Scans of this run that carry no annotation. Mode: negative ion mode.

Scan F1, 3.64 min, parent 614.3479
peak_mz | Intensity
152.993 | 10.9
186.045 | 10.9
187.045 | 21.8
226.117 | 32.7
337.142 | 21.8
352.163 | 21.8
369.176 | 100.0
448.187 | 32.7
466.185 | 32.7
596.297 | 21.8

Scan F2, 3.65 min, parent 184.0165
peak_mz | Intensity
42.000 | 85.7
61.990 | 85.7
69.039 | 85.7
71.017 | 85.7
73.017 | 85.7
80.964 | 85.7
81.955 | 85.7
94.031 | 85.7
97.018 | 85.7
124.014 | 100.0

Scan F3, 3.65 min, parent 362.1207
peak_mz | Intensity
61.995 | 10.7
79.958 | 10.7
86.037 | 9.2
101.060 | 9.2
122.068 | 9.2
124.007 | 100.0
166.017 | 10.7
257.056 | 10.7
274.088 | 42.8
275.066 | 21.4

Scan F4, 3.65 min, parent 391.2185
peak_mz | Intensity
59.014 | 100.0
61.990 | 50.0
94.979 | 50.0
122.975 | 50.0
127.032 | 25.0
130.064 | 25.0
171.012 | 50.0
186.058 | 50.0
355.197 | 50.0
389.067 | 50.0

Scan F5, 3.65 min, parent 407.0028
peak_mz | Intensity
74.023 | 14.0
89.028 | 14.0
94.983 | 14.0
122.975 | 14.0
136.943 | 35.1
152.932 | 14.0
155.008 | 14.0
178.956 | 21.1
208.960 | 100.0
371.244 | 21.1

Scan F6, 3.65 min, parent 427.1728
peak_mz | Intensity
45.991 | 33.3
59.014 | 66.7
61.988 | 100.0
83.015 | 33.3
100.045 | 33.3
122.975 | 33.3
127.046 | 33.3
142.058 | 33.3
186.075 | 66.7
247.011 | 66.7

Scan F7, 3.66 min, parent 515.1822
peak_mz | Intensity
61.987 | 100.0
94.982 | 3.7
122.973 | 21.7
152.040 | 3.7
187.037 | 3.7

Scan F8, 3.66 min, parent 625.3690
peak_mz | Intensity
61.990 | 33.3
122.969 | 33.3
152.989 | 33.3
187.016 | 33.3
309.279 | 33.3
315.049 | 100.0
515.255 | 33.3
564.268 | 33.3
565.220 | 66.7
623.391 | 33.3

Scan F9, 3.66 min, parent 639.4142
peak_mz | Intensity
122.973 | 4.5
141.012 | 4.5
152.031 | 4.5
186.039 | 13.5
187.041 | 100.0
253.997 | 4.5
415.124 | 4.5
468.207 | 4.5
515.169 | 4.5
625.333 | 22.5

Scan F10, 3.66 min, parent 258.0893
peak_mz | Intensity
73.029 | 100.0
83.015 | 28.6
89.030 | 33.3
100.020 | 28.6
110.057 | 28.6
112.033 | 33.3
128.052 | 28.6
130.061 | 28.6
150.060 | 28.6
152.055 | 28.6

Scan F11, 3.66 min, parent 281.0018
peak_mz | Intensity
41.999 | 100.0
59.012 | 2.8
61.990 | 8.4
74.030 | 2.8
78.922 | 11.1
80.913 | 2.8
89.028 | 2.8
124.009 | 2.8
134.048 | 2.8
193.961 | 8.4

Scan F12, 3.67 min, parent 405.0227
peak_mz | Intensity
41.999 | 33.3
59.012 | 33.3
61.988 | 66.7
74.029 | 33.3
89.032 | 33.3
122.978 | 66.7
152.038 | 66.7
186.995 | 66.7
272.959 | 66.7
344.969 | 100.0

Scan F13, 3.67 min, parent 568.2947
peak_mz | Intensity
79.956 | 40.0
152.038 | 80.0
152.998 | 60.0
155.010 | 20.0
171.017 | 20.0
281.018 | 20.0
344.972 | 20.0
415.264 | 20.0
445.251 | 20.0
481.235 | 100.0

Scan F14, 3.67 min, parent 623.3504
peak_mz | Intensity
152.040 | 100.0
152.996 | 40.0
154.998 | 20.0
222.994 | 20.0
305.229 | 20.0
306.247 | 20.0
307.266 | 20.0
315.054 | 60.0
333.064 | 20.0
470.289 | 20.0

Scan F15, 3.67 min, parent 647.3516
peak_mz | Intensity
152.036 | 80.0
152.994 | 80.0
241.016 | 20.0
315.052 | 40.0
317.060 | 20.0
329.244 | 40.0
330.254 | 20.0
331.269 | 20.0
494.182 | 20.0
623.314 | 100.0

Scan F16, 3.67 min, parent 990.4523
peak_mz | Intensity
131.038 | 21.4
135.922 | 21.4
152.041 | 21.4
154.989 | 21.4
157.986 | 21.4
647.325 | 100.0
930.193 | 25.0
930.485 | 25.0
946.379 | 50.0
987.298 | 50.0

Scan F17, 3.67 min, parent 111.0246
peak_mz | Intensity
40.022 | 100.0
41.006 | 50.0
42.003 | 100.0
57.975 | 50.0
66.001 | 42.8

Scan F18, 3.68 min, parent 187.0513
peak_mz | Intensity
43.000 | 13.5
115.020 | 100.0

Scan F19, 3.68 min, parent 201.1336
peak_mz | Intensity
59.014 | 100.0
88.045 | 5.6
89.022 | 16.4
97.013 | 2.8
113.044 | 2.8
115.017 | 14.6
127.026 | 4.2
157.034 | 2.8

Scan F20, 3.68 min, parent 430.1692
peak_mz | Intensity
59.014 | 25.0
89.028 | 25.0
122.974 | 50.0
144.065 | 25.0
152.036 | 100.0
188.090 | 50.0
213.072 | 25.0
246.100 | 75.0
255.038 | 50.0
290.123 | 100.0

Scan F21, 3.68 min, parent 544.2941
peak_mz | Intensity
78.959 | 12.2
152.036 | 51.8
152.994 | 98.3
171.008 | 7.3
457.232 | 100.0

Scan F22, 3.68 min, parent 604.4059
peak_mz | Intensity
152.036 | 100.0

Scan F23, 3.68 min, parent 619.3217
peak_mz | Intensity
152.996 | 100.0
241.014 | 23.9
303.235 | 71.4
315.050 | 50.6

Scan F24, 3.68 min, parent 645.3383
peak_mz | Intensity
152.994 | 3.3
303.235 | 3.7
315.047 | 3.1
619.287 | 100.0

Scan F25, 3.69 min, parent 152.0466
peak_mz | Intensity
79.959 | 100.0

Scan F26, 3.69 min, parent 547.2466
peak_mz | Intensity
79.955 | 2.3
152.040 | 100.0

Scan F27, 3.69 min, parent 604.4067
peak_mz | Intensity
152.038 | 100.0

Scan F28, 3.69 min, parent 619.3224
peak_mz | Intensity
152.994 | 100.0
241.012 | 23.0
303.232 | 70.4
315.047 | 61.5

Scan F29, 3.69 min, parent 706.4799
peak_mz | Intensity
152.038 | 2.4
152.998 | 2.4
303.232 | 7.6
315.047 | 2.0
619.291 | 100.0

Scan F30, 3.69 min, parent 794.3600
peak_mz | Intensity
152.035 | 7.2
152.998 | 2.0
223.001 | 2.0
553.403 | 2.0
619.284 | 100.0
641.362 | 2.0

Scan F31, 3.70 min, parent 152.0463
peak_mz | Intensity
79.959 | 100.0

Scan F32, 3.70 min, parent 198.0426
peak_mz | Intensity
44.999 | 2.0
72.009 | 100.0
79.955 | 39.1
80.969 | 2.0
116.049 | 13.0
118.066 | 3.0
125.014 | 22.4
137.017 | 41.2
152.036 | 4.0
181.004 | 16.2

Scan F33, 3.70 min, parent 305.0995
peak_mz | Intensity
79.959 | 9.6
152.038 | 100.0

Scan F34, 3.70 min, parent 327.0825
peak_mz | Intensity
79.958 | 5.9
152.038 | 100.0

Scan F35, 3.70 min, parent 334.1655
peak_mz | Intensity
59.017 | 12.8
61.986 | 17.0
71.017 | 8.5
79.956 | 8.5
85.028 | 4.3
89.024 | 25.6
152.038 | 100.0
154.037 | 4.3
184.095 | 4.3
240.124 | 4.3

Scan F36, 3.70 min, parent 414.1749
peak_mz | Intensity
61.989 | 2.9
79.955 | 5.8
152.038 | 100.0

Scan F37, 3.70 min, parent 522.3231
peak_mz | Intensity
152.038 | 100.0
152.994 | 7.6
435.250 | 10.5

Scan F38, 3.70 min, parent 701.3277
peak_mz | Intensity
152.038 | 16.1
152.994 | 6.5
154.025 | 2.2
241.016 | 2.2
315.044 | 2.2
437.270 | 12.2
504.110 | 4.3
548.237 | 4.3
619.283 | 100.0
641.262 | 8.7

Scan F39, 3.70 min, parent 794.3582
peak_mz | Intensity
152.036 | 4.5
152.998 | 4.5
315.037 | 2.3
355.017 | 2.3
526.033 | 2.3
548.283 | 4.5
617.260 | 4.5
618.262 | 2.3
619.077 | 4.5
619.290 | 100.0

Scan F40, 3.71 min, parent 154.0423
peak_mz | Intensity
79.959 | 4.5
81.954 | 100.0

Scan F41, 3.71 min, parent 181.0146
peak_mz | Intensity
42.001 | 100.0
45.991 | 50.0
59.013 | 50.0
60.045 | 42.8
73.996 | 42.8
77.038 | 42.8
78.918 | 42.8
80.919 | 50.0
81.955 | 100.0
90.032 | 42.8

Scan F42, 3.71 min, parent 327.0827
peak_mz | Intensity
79.958 | 3.2
152.038 | 100.0

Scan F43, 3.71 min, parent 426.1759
peak_mz | Intensity
79.960 | 5.4
152.038 | 100.0

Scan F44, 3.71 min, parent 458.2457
peak_mz | Intensity
61.988 | 12.3
79.958 | 8.7
124.007 | 29.2
152.038 | 100.0
153.003 | 3.5
252.054 | 18.0
288.125 | 3.5
426.296 | 3.5

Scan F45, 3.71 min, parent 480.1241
peak_mz | Intensity
79.956 | 2.0
124.007 | 2.0
152.038 | 100.0
327.225 | 2.0

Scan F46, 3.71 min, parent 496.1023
peak_mz | Intensity
79.958 | 3.8
152.040 | 100.0
154.035 | 2.6

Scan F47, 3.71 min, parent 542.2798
peak_mz | Intensity
78.957 | 7.9
89.025 | 2.9
152.038 | 5.7
152.994 | 100.0
171.008 | 7.3
301.219 | 2.9
455.217 | 87.3

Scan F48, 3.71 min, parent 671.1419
peak_mz | Intensity
152.036 | 2.7
257.228 | 2.0
301.221 | 5.5
327.060 | 3.9
496.075 | 5.9
617.274 | 100.0

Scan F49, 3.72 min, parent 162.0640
peak_mz | Intensity
64.019 | 85.7
81.954 | 100.0
89.028 | 85.7
99.922 | 85.7
115.922 | 100.0

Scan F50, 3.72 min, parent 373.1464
peak_mz | Intensity
59.015 | 9.1
61.991 | 4.5
79.960 | 4.5
89.022 | 4.5
91.020 | 9.1
106.982 | 4.5
122.975 | 9.1
152.040 | 100.0
153.039 | 4.5
171.010 | 4.5

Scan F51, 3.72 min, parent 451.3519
peak_mz | Intensity
61.994 | 10.0
80.921 | 10.0
94.984 | 10.0
100.044 | 10.0
122.975 | 49.8
140.990 | 10.0
152.040 | 100.0
231.134 | 19.9
415.250 | 19.9
433.315 | 19.9

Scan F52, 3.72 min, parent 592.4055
peak_mz | Intensity
61.990 | 4.4
79.959 | 4.4
152.038 | 100.0
152.994 | 4.4
181.036 | 4.4
224.066 | 8.8
258.058 | 8.8
421.162 | 4.4
439.153 | 4.4
505.291 | 4.4

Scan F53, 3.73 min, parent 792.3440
peak_mz | Intensity
152.998 | 3.7
301.211 | 4.0
315.052 | 2.1
617.277 | 100.0

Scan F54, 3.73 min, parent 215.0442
peak_mz | Intensity
41.999 | 42.8
42.999 | 42.8
45.007 | 42.8
59.018 | 50.0
61.982 | 50.0
74.965 | 42.8
79.955 | 50.0
89.026 | 100.0
115.003 | 50.0
152.050 | 100.0

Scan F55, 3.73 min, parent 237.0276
peak_mz | Intensity
45.994 | 3.8
56.981 | 3.8
59.011 | 4.5
61.988 | 70.5
79.958 | 38.5
106.979 | 8.9
115.026 | 4.5
152.038 | 100.0
158.958 | 13.4
176.975 | 8.9

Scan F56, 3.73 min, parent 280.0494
peak_mz | Intensity
57.001 | 42.8
59.016 | 50.0
61.988 | 50.0
66.009 | 42.8
72.011 | 100.0
100.038 | 100.0
116.052 | 100.0
124.992 | 50.0
152.036 | 100.0
198.030 | 100.0

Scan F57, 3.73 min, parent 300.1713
peak_mz | Intensity
59.013 | 50.0
61.989 | 100.0
79.958 | 100.0
88.039 | 50.0
96.963 | 100.0
122.974 | 100.0
154.042 | 50.0
176.028 | 50.0
180.996 | 50.0
187.101 | 50.0

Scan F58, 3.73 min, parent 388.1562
peak_mz | Intensity
42.000 | 42.8
58.030 | 42.8
59.014 | 50.0
122.974 | 50.0
128.028 | 100.0
130.048 | 50.0
199.997 | 100.0
255.958 | 50.0
358.154 | 50.0
370.154 | 50.0

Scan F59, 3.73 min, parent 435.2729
peak_mz | Intensity
61.990 | 15.3
78.959 | 30.5
122.970 | 30.5
152.040 | 30.5
152.996 | 100.0
171.006 | 30.5
227.005 | 15.3
255.089 | 15.3
292.964 | 15.3
314.965 | 15.3

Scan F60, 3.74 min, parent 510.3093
peak_mz | Intensity
78.956 | 12.6
114.064 | 12.6
122.974 | 12.6
152.033 | 38.0
152.996 | 87.6
186.127 | 12.6
357.213 | 12.6
423.249 | 100.0
450.099 | 12.6
474.235 | 12.6

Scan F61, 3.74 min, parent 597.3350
peak_mz | Intensity
61.991 | 66.6
152.035 | 66.6
152.996 | 100.0
202.063 | 33.3
241.018 | 66.6
281.249 | 100.0
315.057 | 66.6
423.275 | 66.6
466.203 | 33.3
507.198 | 33.3

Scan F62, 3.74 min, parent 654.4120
peak_mz | Intensity
61.991 | 25.0
122.974 | 25.0
152.033 | 25.0
153.005 | 25.0
564.209 | 25.0
572.138 | 25.0
574.257 | 25.0
597.299 | 100.0
618.290 | 75.0
636.371 | 50.0

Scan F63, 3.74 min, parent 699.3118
peak_mz | Intensity
152.043 | 8.3
152.996 | 7.1
198.042 | 7.1
219.029 | 7.1
257.993 | 7.1
292.092 | 7.1
304.131 | 7.1
617.270 | 100.0
639.239 | 16.7
654.400 | 16.7

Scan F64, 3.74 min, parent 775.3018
peak_mz | Intensity
61.989 | 28.6
96.972 | 28.6
123.975 | 28.6
144.000 | 28.6
413.017 | 33.3
431.042 | 66.7
617.277 | 66.7
622.270 | 33.3
655.241 | 33.3
715.259 | 100.0

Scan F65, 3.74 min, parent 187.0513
peak_mz | Intensity
43.000 | 6.3
59.017 | 2.5
71.014 | 2.5
115.022 | 100.0

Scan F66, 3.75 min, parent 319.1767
peak_mz | Intensity
44.012 | 3.2
49.029 | 3.2
61.988 | 100.0
89.022 | 7.5
140.988 | 3.8
152.041 | 11.2
176.969 | 3.8
227.111 | 3.8
255.228 | 7.5
269.118 | 3.8

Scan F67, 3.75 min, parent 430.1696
peak_mz | Intensity
59.014 | 16.4
61.995 | 16.4
122.978 | 16.4
126.060 | 16.4
144.064 | 16.4
145.049 | 16.4
188.090 | 41.1
227.120 | 24.7
246.102 | 24.7
290.121 | 100.0

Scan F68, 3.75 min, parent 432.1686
peak_mz | Intensity
61.989 | 100.0
223.023 | 3.6
246.100 | 3.6
290.125 | 7.2

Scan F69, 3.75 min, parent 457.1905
peak_mz | Intensity
45.994 | 2.2
61.990 | 100.0
78.961 | 2.2
122.978 | 2.2
124.009 | 7.0
152.994 | 14.1
171.008 | 2.2
217.000 | 3.3
252.066 | 2.2
253.057 | 3.3

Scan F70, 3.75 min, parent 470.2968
peak_mz | Intensity
61.986 | 100.0
101.028 | 100.0
113.018 | 100.0
124.004 | 100.0
144.082 | 100.0
152.033 | 100.0
186.081 | 100.0
242.071 | 100.0
266.068 | 100.0
396.226 | 100.0

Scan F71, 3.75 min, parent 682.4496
peak_mz | Intensity
61.988 | 100.0
115.043 | 85.7
119.947 | 85.7
152.035 | 85.7
168.033 | 85.7
184.979 | 85.7
200.044 | 100.0
211.115 | 85.7
230.005 | 85.7
396.221 | 100.0

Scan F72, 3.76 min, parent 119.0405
peak_mz | Intensity
59.016 | 100.0

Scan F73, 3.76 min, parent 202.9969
peak_mz | Intensity
45.000 | 12.7
57.033 | 5.4
59.016 | 100.0
61.013 | 5.4
61.987 | 6.3
72.008 | 5.4
79.960 | 6.3
112.993 | 12.7
115.008 | 6.3
117.015 | 6.3

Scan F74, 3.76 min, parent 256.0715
peak_mz | Intensity
41.999 | 42.8
43.029 | 42.8
59.010 | 50.0
61.991 | 50.0
79.965 | 42.8
89.020 | 100.0
182.047 | 100.0
194.006 | 50.0
219.845 | 50.0
228.947 | 100.0

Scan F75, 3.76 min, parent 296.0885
peak_mz | Intensity
59.016 | 5.1
61.988 | 100.0
64.003 | 4.3
69.033 | 4.3
80.914 | 4.3
89.025 | 4.3
126.000 | 5.1
139.013 | 5.1
182.998 | 5.1
200.022 | 5.1

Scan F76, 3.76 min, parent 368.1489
peak_mz | Intensity
57.975 | 12.3
59.015 | 12.3
61.987 | 100.0
130.091 | 14.4
152.038 | 28.8
268.135 | 14.4
285.978 | 14.4
300.156 | 14.4
302.161 | 14.4
330.168 | 14.4

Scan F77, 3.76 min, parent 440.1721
peak_mz | Intensity
74.025 | 50.0
78.921 | 50.0
122.969 | 50.0
240.037 | 50.0
272.112 | 100.0
276.065 | 50.0
300.156 | 50.0
314.008 | 50.0
353.211 | 50.0
410.129 | 50.0

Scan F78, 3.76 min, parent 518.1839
peak_mz | Intensity
61.987 | 56.9
79.956 | 5.3
94.982 | 3.5
122.974 | 100.0
124.975 | 3.5
152.994 | 7.1
431.226 | 5.3

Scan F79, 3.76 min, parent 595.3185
peak_mz | Intensity
61.994 | 33.3
122.977 | 100.0
152.989 | 66.6
227.054 | 33.3
241.012 | 66.6
261.051 | 66.6
279.228 | 100.0
315.044 | 100.0
431.226 | 33.3
448.181 | 33.3

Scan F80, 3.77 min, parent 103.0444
peak_mz | Intensity
41.004 | 100.0
42.004 | 28.6
59.014 | 66.7

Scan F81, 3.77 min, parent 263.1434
peak_mz | Intensity
53.037 | 42.8
59.017 | 100.0
61.988 | 100.0
73.027 | 42.8
81.938 | 42.8
89.022 | 42.8
91.055 | 42.8
93.070 | 42.8
222.938 | 50.0
233.162 | 50.0

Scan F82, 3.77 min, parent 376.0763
peak_mz | Intensity
61.989 | 100.0
96.963 | 100.0
122.974 | 100.0
164.064 | 50.0
174.013 | 50.0
206.025 | 50.0
210.993 | 50.0
217.008 | 100.0
218.007 | 50.0
296.078 | 50.0

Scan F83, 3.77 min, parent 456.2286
peak_mz | Intensity
61.989 | 21.5
63.993 | 8.6
79.959 | 17.2
101.018 | 4.3
124.007 | 95.9
152.045 | 4.3
153.008 | 4.3
180.032 | 4.3
200.032 | 4.3
252.057 | 100.0

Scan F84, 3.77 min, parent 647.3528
peak_mz | Intensity
61.985 | 28.6
116.008 | 28.6
122.977 | 66.7
124.007 | 100.0
152.993 | 66.7
252.066 | 33.3
331.262 | 33.3
557.191 | 33.3
603.304 | 33.3
611.315 | 33.3

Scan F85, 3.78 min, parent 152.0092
peak_mz | Intensity
66.000 | 3.9
79.958 | 100.0
80.889 | 3.3
93.971 | 3.3
106.988 | 3.9
122.050 | 3.3
137.022 | 3.3

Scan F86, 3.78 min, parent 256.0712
peak_mz | Intensity
41.996 | 85.7
43.006 | 85.7
59.016 | 100.0
61.994 | 100.0
72.010 | 85.7
81.961 | 85.7
110.993 | 100.0
150.005 | 100.0
201.839 | 100.0
228.934 | 100.0

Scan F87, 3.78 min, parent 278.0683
peak_mz | Intensity
61.989 | 100.0
63.993 | 28.6
69.007 | 28.6
78.921 | 28.6
80.914 | 28.6
89.021 | 33.3
99.008 | 28.6
103.001 | 28.6
110.040 | 33.3
169.062 | 66.7

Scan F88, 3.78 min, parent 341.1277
peak_mz | Intensity
45.992 | 28.6
59.012 | 33.3
61.991 | 66.7
100.037 | 66.7
126.897 | 33.3
130.086 | 66.7
152.045 | 66.7
160.060 | 100.0
176.979 | 66.7
281.245 | 33.3

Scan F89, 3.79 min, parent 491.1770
peak_mz | Intensity
61.989 | 100.0
100.037 | 100.0
153.000 | 100.0
204.998 | 100.0
351.141 | 100.0
410.021 | 100.0
427.286 | 100.0
428.272 | 100.0
437.185 | 100.0
455.187 | 100.0

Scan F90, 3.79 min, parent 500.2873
peak_mz | Intensity
61.995 | 33.3
194.050 | 33.3
201.157 | 66.7
209.998 | 33.3
224.057 | 33.3
255.134 | 33.3
297.155 | 33.3
303.220 | 33.3
358.018 | 33.3
426.227 | 100.0

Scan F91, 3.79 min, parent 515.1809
peak_mz | Intensity
61.988 | 100.0
79.958 | 2.2
101.026 | 2.2
122.972 | 39.6
127.037 | 3.3
131.035 | 2.2
145.049 | 14.3
205.072 | 3.3
309.116 | 2.2
351.128 | 10.7

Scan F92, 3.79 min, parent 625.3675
peak_mz | Intensity
61.994 | 25.0
122.978 | 50.0
145.052 | 50.0
241.007 | 25.0
309.294 | 25.0
351.123 | 50.0
445.273 | 100.0
453.330 | 25.0
501.218 | 25.0
562.311 | 50.0

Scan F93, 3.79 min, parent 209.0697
peak_mz | Intensity
44.998 | 28.6
57.033 | 33.3
59.015 | 100.0
61.989 | 28.6
71.017 | 33.3
79.958 | 100.0
80.971 | 33.3
106.985 | 33.3
124.009 | 66.7
132.043 | 33.3

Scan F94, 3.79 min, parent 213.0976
peak_mz | Intensity
41.999 | 50.0
59.016 | 100.0
61.988 | 42.8
71.012 | 42.8
79.957 | 42.8
81.036 | 100.0
85.026 | 42.8
112.990 | 42.8
124.026 | 42.8
140.027 | 50.0

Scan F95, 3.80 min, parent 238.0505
peak_mz | Intensity
41.005 | 42.8
55.037 | 42.8
60.019 | 42.8
78.041 | 42.8
79.954 | 50.0
122.025 | 100.0
150.030 | 50.0
153.036 | 50.0
159.961 | 50.0
177.975 | 100.0

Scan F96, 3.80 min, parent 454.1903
peak_mz | Intensity
61.989 | 100.0
122.972 | 3.4
144.067 | 2.5
246.100 | 2.5
290.128 | 2.5

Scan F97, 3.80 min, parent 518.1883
peak_mz | Intensity
61.989 | 55.4
66.010 | 2.2
79.958 | 6.6
94.982 | 4.4
122.975 | 100.0
123.895 | 2.2
124.975 | 2.2
153.003 | 2.2
290.123 | 2.2
431.226 | 2.2

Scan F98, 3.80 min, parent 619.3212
peak_mz | Intensity
152.994 | 62.5
241.010 | 60.5
303.232 | 100.0
315.045 | 43.6
439.227 | 32.8

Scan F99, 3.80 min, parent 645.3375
peak_mz | Intensity
303.235 | 6.7
439.224 | 3.3
619.291 | 100.0

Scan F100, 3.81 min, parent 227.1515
peak_mz | Intensity
57.035 | 42.8
59.018 | 100.0
61.989 | 50.0
68.998 | 50.0
82.071 | 50.0
89.022 | 50.0
109.025 | 50.0
114.052 | 50.0
142.941 | 50.0
164.012 | 50.0

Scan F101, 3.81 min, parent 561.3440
peak_mz | Intensity
61.989 | 27.2
122.969 | 9.1
129.013 | 9.1
130.090 | 9.1
152.998 | 9.1
190.017 | 9.1
280.171 | 18.1
411.260 | 100.0
471.312 | 18.1
559.573 | 18.1

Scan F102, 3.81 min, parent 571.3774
peak_mz | Intensity
122.974 | 12.5
152.994 | 24.9
285.147 | 89.6
411.257 | 49.9
484.240 | 12.5
489.129 | 12.5
509.321 | 12.5
511.312 | 12.5
541.337 | 100.0
561.309 | 96.7

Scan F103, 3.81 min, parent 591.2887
peak_mz | Intensity
80.909 | 21.4
122.974 | 100.0
152.998 | 100.0
189.042 | 25.0
241.005 | 25.0
258.052 | 25.0
259.005 | 25.0
275.202 | 100.0
315.047 | 50.0
541.334 | 25.0

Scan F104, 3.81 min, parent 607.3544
peak_mz | Intensity
189.042 | 3.3
285.149 | 11.3
509.318 | 4.9
514.220 | 3.3
525.312 | 3.3
539.312 | 4.9
541.330 | 100.0
544.277 | 6.6
553.363 | 3.3
571.345 | 22.6

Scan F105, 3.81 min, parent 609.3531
peak_mz | Intensity
122.975 | 4.8
145.051 | 4.8
285.154 | 7.3
509.312 | 7.3
539.328 | 9.7
541.334 | 100.0
543.340 | 12.1
571.342 | 16.3
573.329 | 7.3
607.326 | 4.8

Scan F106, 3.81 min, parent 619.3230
peak_mz | Intensity
152.994 | 46.8
241.014 | 41.4
303.230 | 100.0
315.045 | 46.1
439.227 | 46.5

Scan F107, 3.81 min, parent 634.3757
peak_mz | Intensity
61.987 | 15.6
303.230 | 3.9
541.340 | 3.7
619.287 | 100.0

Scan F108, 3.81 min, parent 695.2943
peak_mz | Intensity
61.989 | 17.6
79.962 | 11.7
122.977 | 100.0
541.334 | 11.7
583.217 | 11.7
597.304 | 11.7
634.353 | 11.7
645.233 | 11.7
651.294 | 11.7
677.252 | 23.4

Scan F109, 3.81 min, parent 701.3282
peak_mz | Intensity
61.990 | 5.2
122.978 | 2.6
152.996 | 2.6
241.016 | 2.6
315.060 | 2.6
355.039 | 2.6
439.227 | 5.2
585.234 | 5.2
619.284 | 100.0
695.239 | 7.8

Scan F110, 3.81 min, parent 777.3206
peak_mz | Intensity
325.147 | 6.2
356.982 | 6.2
371.004 | 18.6
413.020 | 18.6
431.028 | 65.5
433.037 | 6.2
601.194 | 12.4
619.287 | 33.9
657.244 | 24.8
717.250 | 100.0

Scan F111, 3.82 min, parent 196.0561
peak_mz | Intensity
66.010 | 100.0
78.960 | 42.8
82.034 | 42.8
94.008 | 50.0
95.033 | 42.8
104.054 | 42.8
108.021 | 42.8
109.019 | 42.8
121.021 | 42.8
160.838 | 50.0

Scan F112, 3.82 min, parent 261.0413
peak_mz | Intensity
71.016 | 5.5
96.959 | 100.0
101.023 | 10.9
115.026 | 5.5
125.096 | 5.5
127.022 | 5.5
163.064 | 5.5
171.006 | 5.5
181.074 | 5.5
198.998 | 5.5

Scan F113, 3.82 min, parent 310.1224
peak_mz | Intensity
61.990 | 66.7
65.995 | 28.6
79.953 | 33.3
89.025 | 100.0
119.972 | 33.3
124.004 | 100.0
152.031 | 66.7
248.967 | 33.3
266.052 | 33.3
283.265 | 33.3

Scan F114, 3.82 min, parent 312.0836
peak_mz | Intensity
61.990 | 24.6
95.936 | 24.6
96.934 | 12.3
99.005 | 12.3
122.972 | 100.0
127.046 | 12.3
152.034 | 12.3
154.037 | 12.3
171.076 | 24.6
188.105 | 24.6

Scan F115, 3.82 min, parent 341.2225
peak_mz | Intensity
59.018 | 33.3
61.988 | 66.7
72.991 | 28.6
83.056 | 33.3
100.044 | 100.0
130.086 | 66.7
159.076 | 33.3
160.074 | 33.3
167.045 | 66.7
214.918 | 33.3

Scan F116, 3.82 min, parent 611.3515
peak_mz | Intensity
152.996 | 3.2
283.256 | 4.8
431.252 | 4.8
599.310 | 100.0

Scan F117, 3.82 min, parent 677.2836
peak_mz | Intensity
59.011 | 28.6
216.067 | 28.6
257.032 | 28.6
263.007 | 28.6
276.925 | 28.6
281.775 | 28.6
295.258 | 28.6
611.349 | 66.7
617.270 | 66.7
619.290 | 100.0

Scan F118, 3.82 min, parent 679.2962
peak_mz | Intensity
61.996 | 16.1
563.237 | 16.1
597.306 | 100.0
603.245 | 32.2
613.376 | 16.1
619.286 | 32.2
621.288 | 16.1
635.276 | 32.2
647.243 | 48.3
677.284 | 32.2

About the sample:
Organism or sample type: Haliotis discus hannai
Mass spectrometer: ABI Sciex 5600 TripleTOF
Run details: treatment: 31 °C acute heat for 3 hours; material: hepatopancreas; method: negative ion mode, HILIC; acclimation: 30 °C for 62 days; heat exposure: group H exposure to 31°C for 3hours; chromatography: HILIC; Acquity UPLC BEH Amide (100 x 2.1mm, 1.7µm)
Dataset: Metabolomics Adaptation of Juvenile Pacific Abalone Haliotis discus hannai to Heat Stress
